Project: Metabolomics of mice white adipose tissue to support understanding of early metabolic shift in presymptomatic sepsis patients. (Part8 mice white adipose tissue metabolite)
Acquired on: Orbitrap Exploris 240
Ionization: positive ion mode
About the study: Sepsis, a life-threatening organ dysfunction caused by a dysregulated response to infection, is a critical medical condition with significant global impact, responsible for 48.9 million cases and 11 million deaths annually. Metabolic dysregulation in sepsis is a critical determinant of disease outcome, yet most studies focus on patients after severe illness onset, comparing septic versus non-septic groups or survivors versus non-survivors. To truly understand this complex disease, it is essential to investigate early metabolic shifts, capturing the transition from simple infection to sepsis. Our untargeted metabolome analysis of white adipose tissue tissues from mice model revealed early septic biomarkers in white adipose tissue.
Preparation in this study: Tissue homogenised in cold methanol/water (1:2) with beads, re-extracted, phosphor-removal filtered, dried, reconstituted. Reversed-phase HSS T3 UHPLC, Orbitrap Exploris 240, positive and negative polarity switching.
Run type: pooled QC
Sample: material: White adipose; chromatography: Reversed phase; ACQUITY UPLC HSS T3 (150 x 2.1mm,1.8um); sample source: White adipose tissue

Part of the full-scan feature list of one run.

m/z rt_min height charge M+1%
628.499 13.79 2.0e5 1 39
701.410 13.79 7.6e4 - -
379.282 13.79 7.2e4 - -
185.154 13.80 7.9e4 - -
491.309 13.81 9.0e4 - -
528.767 13.81 8.6e4 - -
213.160 13.81 8.6e4 - -
350.327 13.81 7.4e4 - -
434.852 13.81 7.3e4 - -
87.085 13.82 1.9e5 - -
340.394 13.82 1.4e5 - -
568.442 13.82 8.7e4 - -
199.133 13.82 8.7e4 - -
246.178 13.82 7.9e4 - -
181.987 13.82 7.7e4 - -
584.473 13.84 2.3e5 1 41
199.126 13.84 8.1e4 - -
139.075 13.85 7.8e4 - -
464.431 13.86 8.3e4 - -
380.337 13.86 7.4e4 - -
719.702 13.86 7.4e4 - -
469.296 13.86 7.2e4 - -
141.001 13.87 7.3e4 - -
230.183 13.88 7.3e4 - -
540.447 13.89 2.6e5 1 49
557.348 13.89 1.1e5 - -
331.889 13.91 7.4e4 - -
361.222 13.91 7.3e4 - -
187.133 13.92 7.7e4 - -
225.185 13.92 7.5e4 - -
308.295 13.93 1.1e5 - -
380.301 13.93 7.7e4 - -
668.685 13.93 7.3e4 - -
804.489 13.94 7.9e4 - -
521.829 13.94 7.2e4 - -
524.416 13.95 8.1e4 - -
496.421 13.97 3.1e5 1 32
543.842 13.97 9.3e4 - -
612.468 13.97 7.8e4 - -
136.990 13.97 7.2e4 - -
570.457 13.98 8.2e4 - -
177.956 13.98 7.9e4 - -
654.259 13.99 5.6e5 - -
359.243 14.00 8.6e4 - -
649.303 14.02 3.4e5 - -
88.022 14.02 7.3e4 - -
452.395 14.03 2.8e5 1 33
633.280 14.03 8.1e4 - -
601.374 14.03 7.9e4 - -
671.236 14.03 7.7e4 - -
431.777 14.04 7.9e4 - -
650.307 14.05 1.0e5 - -
568.442 14.05 8.0e4 - -
303.289 14.06 2.7e5 - -
632.277 14.06 2.4e5 - -
154.123 14.06 7.2e4 - -
408.368 14.07 2.1e5 1 37
573.358 14.07 7.3e4 - -
670.233 14.09 2.5e5 - -
391.342 14.09 1.0e5 - -
694.496 14.09 8.3e4 - -
420.405 14.09 7.4e4 - -
153.127 14.09 7.4e4 - -
518.369 14.10 1.1e5 - -
364.342 14.11 1.6e5 - -
788.608 14.12 9.9e4 - -
347.315 14.14 1.5e5 - -
137.096 14.14 8.9e4 - -
469.295 14.14 8.9e4 - -
213.160 14.14 7.7e4 - -
297.279 14.15 1.9e5 - -
554.410 14.15 9.2e4 - -
337.271 14.16 1.1e5 - -
655.262 14.17 1.6e5 - -
587.868 14.17 7.2e4 - -
446.802 14.18 8.9e4 - -
631.392 14.18 7.5e4 - -
185.154 14.19 7.4e4 - -
319.284 14.19 7.3e4 - -
477.301 14.20 8.1e4 - -
469.329 14.20 8.0e4 - -
125.032 14.21 7.8e4 - -
359.243 14.21 7.3e4 - -
190.988 14.23 8.2e4 - -
287.269 14.23 8.0e4 - -
135.102 14.24 8.5e4 - -
106.086 14.24 7.5e4 - -
595.372 14.24 7.3e4 - -
89.964 14.26 7.9e4 - -
129.048 14.26 7.6e4 - -
150.112 14.26 7.4e4 - -
313.310 14.28 7.5e4 - -
760.463 14.30 7.8e4 - -
788.608 14.31 9.0e4 - -
313.178 14.31 7.3e4 - -
359.243 14.32 7.7e4 - -
579.361 14.33 7.9e4 - -
422.311 14.33 7.5e4 - -
183.174 14.33 7.3e4 - -
521.829 14.34 9.8e4 - -
285.206 14.34 7.6e4 - -
691.350 14.35 8.0e4 - -
513.416 14.35 7.6e4 - -
653.406 14.35 7.3e4 - -
477.301 14.37 7.8e4 - -
365.303 14.37 7.5e4 - -
601.374 14.38 7.9e4 - -
457.329 14.39 8.4e4 - -
230.183 14.39 7.4e4 - -
67.054 14.39 7.3e4 - -
371.226 14.40 1.0e5 - -
573.358 14.40 7.9e4 - -
117.018 14.41 9.2e4 - -
407.186 14.41 8.1e4 - -
341.268 14.42 9.4e4 - -
229.143 14.42 9.3e4 - -
439.379 14.42 7.4e4 - -
553.116 14.43 7.3e4 - -
319.284 14.44 7.9e4 - -
87.083 14.45 2.2e5 - -
475.173 14.47 9.1e4 - -
665.461 14.47 8.0e4 - -
356.279 14.48 1.9e5 - -
265.180 14.48 8.8e4 - -
85.101 14.48 8.2e4 - -
496.421 14.48 7.3e4 - -
184.133 14.49 7.4e4 - -
250.188 14.50 8.2e4 - -
272.258 14.51 8.3e4 - -
369.384 14.52 8.7e4 - -
197.117 14.53 8.0e4 - -
281.247 14.54 7.3e4 - -
543.842 14.55 8.6e4 - -
469.296 14.55 7.9e4 - -
210.110 14.55 7.2e4 - -
700.261 14.56 8.3e4 - -
477.301 14.57 9.5e4 - -
334.308 14.62 1.0e5 - -
694.496 14.62 7.5e4 - -
206.988 14.64 8.4e4 - -
579.362 14.66 7.8e4 - -
177.956 14.68 7.3e4 - -
521.829 14.72 7.7e4 - -
412.379 14.84 2.7e5 1 28
511.327 14.84 8.5e4 - -
628.194 14.90 3.0e5 - -
629.195 14.91 2.1e5 - -
